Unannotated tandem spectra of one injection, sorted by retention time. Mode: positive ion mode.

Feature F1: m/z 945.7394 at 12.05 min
815.601 = 100, 685.465 = 79, 816.610 = 52, 945.742 = 52, 686.468 = 38, 797.589 = 31, 817.604 = 21, 673.468 = 17, 798.591 = 16, 701.462 = 14, 687.467 = 9, 702.465 = 9, 319.221 = 8, 501.356 = 8, 207.101 = 6, 613.494 = 6, 674.470 = 6, 337.233 = 5

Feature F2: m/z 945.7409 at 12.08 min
815.600 = 100, 685.470 = 93, 945.741 = 58, 816.608 = 45, 686.468 = 26, 817.618 = 23, 797.589 = 22, 701.454 = 19, 673.470 = 15, 501.358 = 15, 798.590 = 13, 674.459 = 11, 687.483 = 10, 615.430 = 9, 815.525 = 8, 319.228 = 7, 702.497 = 6, 573.381 = 6

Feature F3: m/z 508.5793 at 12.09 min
508.581 = 100, 356.388 = 13, 357.393 = 3, 284.330 = 2, 256.300 = 2, 506.564 = 1, 338.379 = 1, 340.392 = 1

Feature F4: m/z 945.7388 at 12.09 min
815.605 = 100, 685.464 = 76, 945.739 = 62, 816.606 = 51, 686.470 = 39, 797.591 = 34, 798.596 = 19, 701.460 = 16, 817.612 = 16, 501.360 = 12, 673.460 = 11, 687.469 = 9, 573.383 = 8, 799.610 = 8, 319.227 = 7, 674.470 = 7, 702.469 = 6, 616.421 = 4

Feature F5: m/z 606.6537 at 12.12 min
606.653 = 100, 267.272 = 11, 296.334 = 9, 352.394 = 9, 323.333 = 6, 604.670 = 3, 326.374 = 3, 268.269 = 3, 300.324 = 3, 588.641 = 2, 356.393 = 2, 284.334 = 2, 340.404 = 2, 604.607 = 2, 298.317 = 2, 590.624 = 2, 604.476 = 2, 370.364 = 2

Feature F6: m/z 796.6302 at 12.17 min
502.409 = 100, 778.617 = 85, 762.624 = 73, 236.149 = 68, 779.623 = 53, 184.076 = 49, 763.627 = 44, 668.507 = 39, 503.413 = 26, 512.356 = 26, 484.397 = 21, 780.629 = 19, 764.630 = 18, 669.508 = 13, 760.606 = 11, 708.543 = 11, 504.418 = 11, 667.542 = 10

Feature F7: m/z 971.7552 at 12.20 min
841.617 = 100, 971.755 = 87, 711.481 = 67, 842.621 = 46, 712.490 = 40, 883.664 = 38, 823.603 = 25, 727.476 = 20, 884.669 = 19, 843.622 = 18, 968.063 = 17, 440.252 = 16, 968.558 = 13, 824.603 = 13, 699.489 = 11, 788.474 = 11, 527.366 = 10, 953.740 = 10

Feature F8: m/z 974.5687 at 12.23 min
974.573 = 100, 971.757 = 94, 972.753 = 69, 841.619 = 32, 883.671 = 28, 226.954 = 26, 790.484 = 20, 430.909 = 20, 884.667 = 17, 788.461 = 14, 791.485 = 14, 842.611 = 11, 971.672 = 11, 808.595 = 10, 355.201 = 10, 768.504 = 10, 158.969 = 9, 362.920 = 9

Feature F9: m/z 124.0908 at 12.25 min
124.091 = 100, 107.065 = 19, 106.069 = 8, 122.100 = 7, 108.071 = 7, 108.049 = 5

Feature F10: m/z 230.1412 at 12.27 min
230.142 = 100, 148.089 = 58, 124.091 = 38, 149.085 = 37, 107.066 = 24, 189.115 = 17, 172.092 = 13, 190.107 = 6, 131.065 = 6, 108.070 = 5, 213.110 = 5, 212.237 = 4, 173.091 = 4, 228.110 = 4, 95.065 = 4, 188.107 = 4, 106.049 = 3, 147.096 = 3

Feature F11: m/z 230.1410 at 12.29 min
230.141 = 100, 148.091 = 53, 124.091 = 31, 149.086 = 27, 189.118 = 18, 107.065 = 18, 172.089 = 13, 150.089 = 7, 214.129 = 4, 190.118 = 3, 108.075 = 3, 132.960 = 3, 125.093 = 3, 131.068 = 3, 117.030 = 3, 191.110 = 2, 148.053 = 2, 188.103 = 2

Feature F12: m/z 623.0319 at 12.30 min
540.004 = 100, 623.031 = 90, 477.987 = 49, 558.015 = 26, 393.967 = 23, 455.982 = 22, 475.991 = 17, 331.954 = 16, 415.974 = 16, 413.973 = 14, 541.002 = 11, 351.955 = 11, 226.954 = 11, 395.961 = 9, 289.945 = 8, 457.978 = 7, 245.943 = 7, 125.997 = 7

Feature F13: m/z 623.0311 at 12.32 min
540.007 = 100, 623.035 = 87, 477.990 = 41, 558.017 = 33, 393.972 = 26, 455.990 = 21, 475.994 = 19, 331.958 = 15, 415.973 = 12, 413.976 = 11, 541.003 = 9, 289.943 = 8, 351.961 = 8, 287.951 = 7, 478.981 = 7, 395.966 = 5, 291.939 = 5, 336.952 = 5

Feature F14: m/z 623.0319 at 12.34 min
540.005 = 100, 623.031 = 98, 477.988 = 41, 558.016 = 37, 455.987 = 21, 475.994 = 21, 393.970 = 18, 413.974 = 17, 415.972 = 15, 541.011 = 11, 331.955 = 9, 351.959 = 8, 289.943 = 8, 478.984 = 7, 457.983 = 6, 395.968 = 5, 333.950 = 4, 353.951 = 4

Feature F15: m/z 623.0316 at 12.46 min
623.033 = 100, 540.006 = 94, 477.989 = 37, 558.015 = 34, 475.993 = 22, 393.971 = 19, 455.987 = 17, 415.972 = 16, 413.977 = 13, 331.953 = 13, 541.007 = 12, 351.959 = 10, 289.944 = 6, 457.982 = 6, 478.992 = 5, 353.957 = 5, 559.016 = 4, 333.948 = 4

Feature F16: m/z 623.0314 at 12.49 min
623.032 = 100, 540.005 = 97, 558.015 = 35, 477.988 = 34, 475.994 = 23, 393.970 = 23, 455.985 = 19, 413.977 = 15, 541.006 = 14, 415.971 = 13, 331.956 = 11, 351.958 = 8, 289.943 = 7, 353.957 = 6, 478.986 = 5, 333.948 = 5, 457.984 = 5, 291.939 = 5

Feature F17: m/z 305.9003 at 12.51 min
226.893 = 100, 224.899 = 17, 172.866 = 15, 254.891 = 13, 282.881 = 10, 228.898 = 10, 198.899 = 10, 235.900 = 9, 209.894 = 8, 249.910 = 8, 141.924 = 8, 241.883 = 8, 190.874 = 7, 200.871 = 7, 247.016 = 7, 215.907 = 7, 224.855 = 7, 137.103 = 7

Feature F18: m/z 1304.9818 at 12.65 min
701.966 = 100, 703.959 = 59, 622.024 = 37, 683.955 = 31, 1304.971 = 23, 702.956 = 21, 711.971 = 12, 705.983 = 9, 1235.776 = 8, 685.949 = 8, 1080.135 = 7, 191.976 = 7, 928.254 = 7, 684.945 = 6, 685.661 = 6, 514.984 = 6, 479.974 = 6, 701.886 = 6

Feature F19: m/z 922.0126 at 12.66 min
922.009 = 100, 622.027 = 22, 282.883 = 10, 790.001 = 9, 643.989 = 8, 266.911 = 7, 250.944 = 6, 550.481 = 6, 285.119 = 6, 751.978 = 6, 699.649 = 6, 713.337 = 6, 584.823 = 6, 829.516 = 6, 459.138 = 5, 802.234 = 5, 802.372 = 5, 667.293 = 5

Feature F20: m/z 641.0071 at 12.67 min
602.018 = 100, 622.031 = 24, 640.999 = 21, 603.019 = 13, 582.010 = 10, 546.373 = 10, 515.773 = 9, 518.008 = 9, 454.258 = 9, 268.955 = 8, 545.077 = 8, 452.507 = 8, 511.686 = 8, 540.009 = 8, 604.011 = 8, 316.994 = 8, 310.998 = 7, 535.870 = 7

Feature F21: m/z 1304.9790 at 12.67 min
701.961 = 100, 703.963 = 41, 683.953 = 18, 1304.985 = 18, 702.964 = 12, 622.029 = 11, 704.962 = 10, 711.945 = 8, 705.984 = 5, 684.947 = 4, 623.030 = 4, 1024.184 = 4, 703.876 = 4, 941.349 = 4, 291.932 = 4, 1132.379 = 4, 528.181 = 4, 714.682 = 3

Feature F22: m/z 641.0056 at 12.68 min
602.025 = 100, 582.026 = 13, 266.914 = 13, 622.031 = 13, 518.012 = 10, 604.027 = 9, 180.024 = 9, 261.026 = 8, 599.831 = 8, 594.115 = 8, 637.982 = 8, 603.029 = 8, 516.719 = 7, 201.129 = 7, 499.542 = 7, 523.049 = 7, 465.048 = 7, 359.996 = 7

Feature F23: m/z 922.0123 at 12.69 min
922.016 = 100, 622.026 = 21, 579.935 = 8, 705.968 = 7, 675.243 = 6, 770.030 = 6, 647.061 = 6, 301.144 = 6, 795.158 = 6, 558.022 = 5, 238.910 = 5, 686.209 = 5, 281.877 = 5, 771.010 = 5, 241.158 = 5, 843.591 = 5, 481.348 = 5, 304.961 = 4

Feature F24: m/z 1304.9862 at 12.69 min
701.959 = 100, 703.965 = 30, 683.947 = 27, 622.042 = 18, 705.979 = 12, 702.992 = 11, 704.971 = 10, 711.948 = 9, 685.949 = 8, 940.776 = 6, 683.901 = 5, 701.896 = 5, 995.213 = 5, 230.887 = 5, 485.157 = 5, 1233.464 = 5, 1095.812 = 5, 659.292 = 5

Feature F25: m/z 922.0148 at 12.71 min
922.012 = 100, 622.030 = 48, 623.019 = 15, 266.907 = 8, 248.969 = 8, 791.000 = 7, 733.563 = 7, 351.977 = 6, 338.833 = 6, 831.676 = 6, 801.274 = 6, 653.599 = 6, 737.044 = 6, 901.179 = 6, 299.941 = 6, 829.800 = 5, 311.975 = 5, 715.491 = 5

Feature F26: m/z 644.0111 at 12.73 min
644.013 = 100, 602.029 = 48, 582.050 = 16, 250.937 = 15, 518.012 = 14, 582.021 = 13, 604.031 = 12, 540.012 = 10, 639.961 = 9, 542.011 = 9, 173.099 = 7, 123.999 = 7, 258.924 = 7, 603.010 = 7, 469.156 = 7, 198.938 = 7, 270.993 = 7, 455.967 = 6

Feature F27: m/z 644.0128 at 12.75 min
644.013 = 100, 602.032 = 62, 622.032 = 18, 582.013 = 14, 562.009 = 11, 603.043 = 9, 548.361 = 9, 637.982 = 9, 617.951 = 8, 518.011 = 8, 284.954 = 8, 489.025 = 7, 583.017 = 7, 266.919 = 7, 397.807 = 7, 332.755 = 7, 371.975 = 7, 388.848 = 6

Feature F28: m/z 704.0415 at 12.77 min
644.006 = 100, 602.017 = 22, 645.021 = 21, 622.016 = 17, 250.932 = 11, 685.987 = 9, 623.036 = 9, 329.019 = 9, 568.772 = 7, 600.377 = 7, 640.991 = 7, 584.961 = 7, 603.036 = 7, 689.623 = 7, 582.018 = 7, 685.897 = 7, 643.940 = 7, 609.365 = 7

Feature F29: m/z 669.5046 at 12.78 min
622.033 = 100, 623.034 = 24, 602.031 = 15, 540.002 = 10, 621.981 = 10, 477.995 = 7, 603.021 = 6, 582.021 = 6, 641.008 = 5, 536.161 = 5, 361.867 = 5, 519.992 = 5, 649.495 = 5, 624.027 = 5, 641.509 = 4, 264.964 = 4, 608.971 = 4, 511.373 = 4

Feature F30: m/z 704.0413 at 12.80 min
644.009 = 100, 602.021 = 20, 622.030 = 17, 678.005 = 9, 644.992 = 8, 220.905 = 6, 202.106 = 6, 623.025 = 5, 605.984 = 5, 622.954 = 5, 250.949 = 5, 592.110 = 4, 645.964 = 4, 289.073 = 4, 327.139 = 4, 603.036 = 4, 619.986 = 4, 360.945 = 4

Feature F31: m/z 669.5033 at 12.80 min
622.030 = 100, 602.022 = 36, 623.033 = 18, 540.011 = 16, 624.031 = 10, 582.022 = 6, 360.015 = 6, 649.012 = 6, 464.869 = 6, 565.029 = 5, 477.988 = 5, 603.059 = 5, 452.749 = 4, 520.005 = 4, 270.919 = 4, 531.816 = 4, 543.306 = 4, 550.771 = 4

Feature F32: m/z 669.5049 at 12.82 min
622.027 = 100, 602.020 = 37, 623.029 = 13, 581.993 = 6, 603.024 = 5, 246.096 = 5, 624.032 = 4, 286.946 = 4, 477.989 = 4, 570.595 = 4, 649.001 = 4, 249.038 = 4, 507.394 = 4, 540.028 = 4, 648.931 = 4, 558.842 = 3, 264.915 = 3, 401.053 = 3

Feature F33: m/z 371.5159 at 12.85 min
247.932 = 100, 355.953 = 55, 353.951 = 53, 157.000 = 48, 287.944 = 42, 246.925 = 38, 311.000 = 36, 331.955 = 33, 254.926 = 32, 233.936 = 30, 329.965 = 30, 270.971 = 29, 137.103 = 28, 148.009 = 28, 311.950 = 27, 120.981 = 26, 248.903 = 26, 359.245 = 23

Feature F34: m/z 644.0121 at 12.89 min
644.013 = 100, 602.022 = 71, 603.025 = 15, 371.969 = 10, 521.993 = 9, 539.995 = 8, 582.015 = 8, 562.012 = 7, 518.012 = 7, 583.041 = 7, 637.986 = 7, 622.024 = 7, 270.978 = 6, 246.983 = 6, 637.957 = 6, 476.937 = 6, 289.995 = 6, 617.990 = 5

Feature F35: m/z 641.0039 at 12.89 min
602.021 = 100, 622.029 = 20, 603.021 = 11, 477.990 = 8, 582.015 = 8, 640.996 = 7, 331.215 = 6, 539.999 = 6, 623.017 = 5, 562.012 = 5, 250.935 = 4, 440.301 = 4, 208.963 = 4, 501.966 = 4, 519.237 = 4, 513.669 = 4, 541.802 = 4, 529.829 = 4

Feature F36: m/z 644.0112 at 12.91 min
602.024 = 100, 644.014 = 58, 582.019 = 15, 603.027 = 10, 562.014 = 8, 639.957 = 8, 604.027 = 7, 517.996 = 7, 476.003 = 6, 637.987 = 6, 540.000 = 6, 519.984 = 6, 602.991 = 5, 521.273 = 5, 352.023 = 5, 248.926 = 5, 499.954 = 5, 497.994 = 5

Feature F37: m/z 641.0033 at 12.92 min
602.023 = 100, 641.001 = 21, 603.027 = 20, 582.029 = 13, 517.999 = 12, 540.010 = 11, 562.010 = 6, 541.009 = 5, 372.812 = 5, 125.995 = 5, 477.987 = 5, 622.016 = 5, 357.236 = 4, 481.204 = 4, 462.925 = 4, 350.941 = 4, 617.958 = 4, 623.017 = 4

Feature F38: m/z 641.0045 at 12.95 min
602.022 = 100, 603.025 = 15, 640.997 = 12, 582.018 = 9, 518.007 = 8, 622.019 = 8, 540.004 = 7, 538.018 = 6, 562.009 = 5, 619.970 = 5, 420.816 = 5, 455.989 = 5, 226.144 = 4, 328.943 = 4, 329.965 = 4, 125.993 = 4, 236.016 = 4, 522.878 = 4

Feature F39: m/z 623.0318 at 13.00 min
540.006 = 100, 623.032 = 97, 477.989 = 42, 558.017 = 36, 475.994 = 24, 393.971 = 23, 455.987 = 22, 415.972 = 16, 413.978 = 15, 541.008 = 13, 331.952 = 13, 351.959 = 8, 457.982 = 6, 289.943 = 6, 353.959 = 5, 478.990 = 5, 290.929 = 5, 559.020 = 5

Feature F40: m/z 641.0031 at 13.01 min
602.022 = 100, 603.030 = 27, 622.029 = 14, 582.015 = 13, 475.993 = 8, 373.996 = 7, 393.978 = 7, 593.843 = 7, 619.952 = 7, 477.996 = 6, 631.016 = 6, 540.020 = 6, 561.665 = 6, 235.990 = 5, 601.884 = 5, 469.835 = 5, 538.012 = 5, 602.272 = 5

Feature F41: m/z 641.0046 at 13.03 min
602.021 = 100, 640.999 = 10, 603.014 = 10, 518.013 = 8, 540.009 = 6, 440.393 = 6, 367.297 = 6, 232.883 = 6, 404.873 = 5, 484.669 = 5, 384.452 = 5, 623.022 = 5, 562.018 = 5, 596.167 = 5, 298.916 = 5, 496.702 = 4, 582.021 = 4, 442.281 = 4

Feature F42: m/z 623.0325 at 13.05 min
540.005 = 100, 623.031 = 92, 477.988 = 37, 558.016 = 32, 475.993 = 21, 393.969 = 21, 455.986 = 20, 413.975 = 15, 415.971 = 13, 541.005 = 12, 331.952 = 9, 351.960 = 8, 457.982 = 8, 289.943 = 6, 353.955 = 5, 290.928 = 5, 287.948 = 5, 329.954 = 4

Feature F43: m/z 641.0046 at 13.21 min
602.018 = 100, 603.025 = 24, 641.002 = 11, 604.028 = 10, 538.017 = 7, 581.996 = 7, 453.944 = 6, 620.163 = 6, 327.999 = 6, 349.201 = 5, 601.922 = 5, 139.996 = 5, 597.699 = 5, 542.012 = 5, 466.066 = 4, 519.980 = 4

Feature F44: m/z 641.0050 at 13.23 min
602.023 = 100, 641.006 = 25, 603.018 = 21, 518.001 = 15, 582.017 = 11, 540.004 = 9, 604.037 = 8, 347.007 = 8, 477.984 = 8, 393.977 = 7, 601.878 = 7, 521.983 = 6, 142.952 = 6, 489.559 = 6, 247.081 = 6, 331.217 = 6, 452.962 = 6, 597.981 = 6

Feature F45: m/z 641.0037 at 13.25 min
602.024 = 100, 603.027 = 12, 641.004 = 11, 637.977 = 6, 582.038 = 6, 582.014 = 5, 512.178 = 5, 455.991 = 5, 212.928 = 4, 269.932 = 4, 303.191 = 4, 247.988 = 4, 539.984 = 3, 393.964 = 3, 519.985 = 3, 562.022 = 3

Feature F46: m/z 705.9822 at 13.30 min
644.013 = 100, 602.022 = 19, 645.020 = 19, 705.985 = 16, 603.036 = 9, 685.963 = 8, 455.979 = 7, 333.945 = 6, 582.021 = 5, 415.181 = 4, 526.195 = 4, 622.029 = 4, 623.034 = 4, 639.979 = 4, 477.971 = 4, 248.079 = 3, 361.806 = 3

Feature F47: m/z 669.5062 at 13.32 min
622.029 = 100, 540.004 = 16, 623.035 = 12, 602.042 = 11, 562.018 = 9, 351.955 = 9, 345.798 = 7, 583.411 = 7, 262.928 = 5, 605.301 = 5, 475.471 = 5, 477.991 = 5, 441.927 = 5

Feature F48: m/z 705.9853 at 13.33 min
644.013 = 100, 602.019 = 35, 705.989 = 26, 645.029 = 12, 622.040 = 8, 582.025 = 5, 514.917 = 5, 450.772 = 5, 519.880 = 4, 602.997 = 4, 400.998 = 4, 393.965 = 4, 641.032 = 4, 703.983 = 4, 451.205 = 4, 665.972 = 4

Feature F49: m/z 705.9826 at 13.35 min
644.010 = 100, 602.020 = 55, 705.984 = 42, 645.010 = 18, 582.017 = 11, 165.082 = 9, 612.015 = 9, 535.962 = 6, 464.745 = 6, 685.978 = 6, 697.986 = 6, 369.036 = 6, 637.965 = 6, 658.006 = 6, 515.940 = 5, 500.659 = 5

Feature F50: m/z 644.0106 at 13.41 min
644.009 = 100, 602.024 = 46, 540.003 = 11, 420.893 = 8, 603.029 = 8, 455.978 = 8, 538.006 = 6, 480.005 = 5, 617.956 = 5, 582.011 = 5, 230.876 = 5, 393.971 = 5, 290.899 = 5, 641.000 = 5, 352.025 = 4, 493.942 = 4, 522.692 = 4, 468.816 = 4

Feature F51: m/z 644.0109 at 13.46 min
644.016 = 100, 602.022 = 40, 639.974 = 11, 517.999 = 9, 603.025 = 9, 582.015 = 9, 540.010 = 7, 455.988 = 7, 332.926 = 6, 332.958 = 6, 541.996 = 6, 637.982 = 6, 583.013 = 5, 333.926 = 5, 373.787 = 5, 477.987 = 5, 436.856 = 5, 274.928 = 5

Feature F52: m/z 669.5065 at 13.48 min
622.028 = 100, 602.025 = 23, 477.988 = 17, 623.039 = 13, 540.015 = 11, 624.023 = 8, 290.931 = 7, 455.980 = 7, 476.003 = 7, 509.902 = 6, 518.004 = 6, 541.003 = 6, 520.004 = 6, 336.932 = 6, 416.962 = 5, 653.829 = 5, 266.936 = 5

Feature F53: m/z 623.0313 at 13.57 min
540.006 = 100, 623.032 = 93, 477.989 = 42, 558.018 = 36, 393.969 = 26, 475.994 = 23, 455.986 = 21, 415.971 = 16, 413.977 = 15, 541.011 = 13, 331.953 = 12, 351.960 = 9, 457.983 = 7, 289.942 = 6, 329.957 = 6, 287.947 = 5, 478.988 = 5, 353.953 = 5

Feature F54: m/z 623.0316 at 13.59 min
540.006 = 100, 623.033 = 89, 477.989 = 39, 558.016 = 33, 475.995 = 24, 393.970 = 23, 455.988 = 20, 413.977 = 15, 415.971 = 14, 331.953 = 13, 541.007 = 11, 351.960 = 9, 457.982 = 8, 289.944 = 7, 353.955 = 5, 269.938 = 5, 478.989 = 5, 395.967 = 5

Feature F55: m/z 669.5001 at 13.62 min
622.029 = 100, 602.025 = 17, 624.037 = 14, 623.038 = 10, 319.187 = 7, 398.969 = 7, 603.014 = 6, 561.985 = 6, 318.123 = 6

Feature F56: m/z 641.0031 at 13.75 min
602.026 = 100, 603.026 = 20, 641.000 = 11, 542.027 = 10, 582.018 = 9, 539.996 = 6, 637.969 = 6, 221.113 = 6, 289.956 = 6, 584.807 = 6, 271.930 = 6, 518.014 = 5, 245.067 = 5, 601.929 = 5, 477.993 = 5, 631.006 = 5

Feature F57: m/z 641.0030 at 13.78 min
602.022 = 100, 637.974 = 27, 540.005 = 24, 582.030 = 19, 518.001 = 13, 640.998 = 13, 603.031 = 11, 604.028 = 11, 622.040 = 9, 354.945 = 7, 473.962 = 7, 185.953 = 6, 477.975 = 6, 318.003 = 6, 633.999 = 6, 151.076 = 6, 394.965 = 6, 412.822 = 6

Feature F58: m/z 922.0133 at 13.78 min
922.017 = 100, 622.026 = 12, 705.966 = 7, 301.136 = 5, 438.411 = 5, 479.699 = 4

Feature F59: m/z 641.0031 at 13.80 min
602.020 = 100, 603.025 = 23, 641.008 = 7, 540.000 = 7, 175.013 = 7, 263.120 = 7, 622.024 = 6, 507.070 = 6, 518.007 = 6, 604.018 = 6, 496.962 = 5, 523.805 = 5, 601.923 = 5, 123.999 = 4, 565.144 = 4

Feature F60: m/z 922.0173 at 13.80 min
922.012 = 100, 644.023 = 8, 334.950 = 8, 622.035 = 7, 529.989 = 6, 185.047 = 5, 706.020 = 5, 446.785 = 5, 791.024 = 5, 223.992 = 4

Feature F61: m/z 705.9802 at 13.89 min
644.005 = 100, 705.980 = 55, 602.028 = 48, 582.020 = 19, 645.012 = 11, 540.001 = 10, 191.963 = 8, 294.963 = 8, 185.959 = 7, 248.978 = 6, 498.959 = 6, 646.003 = 6, 265.946 = 6, 659.961 = 6, 120.985 = 5, 138.991 = 5, 323.059 = 5, 549.944 = 5

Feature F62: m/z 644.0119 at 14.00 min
644.010 = 100, 602.018 = 66, 582.019 = 16, 603.029 = 16, 640.997 = 9, 539.986 = 9, 518.003 = 8, 562.008 = 7, 182.962 = 7, 301.213 = 6, 639.980 = 6, 350.960 = 6, 481.981 = 6, 493.121 = 6, 540.032 = 6, 563.026 = 6, 393.972 = 6, 335.201 = 5

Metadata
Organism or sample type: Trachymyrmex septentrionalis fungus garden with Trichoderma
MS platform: impact
Material: fungus garden
Extract: dichloromethane-methanol 2:1
Dataset: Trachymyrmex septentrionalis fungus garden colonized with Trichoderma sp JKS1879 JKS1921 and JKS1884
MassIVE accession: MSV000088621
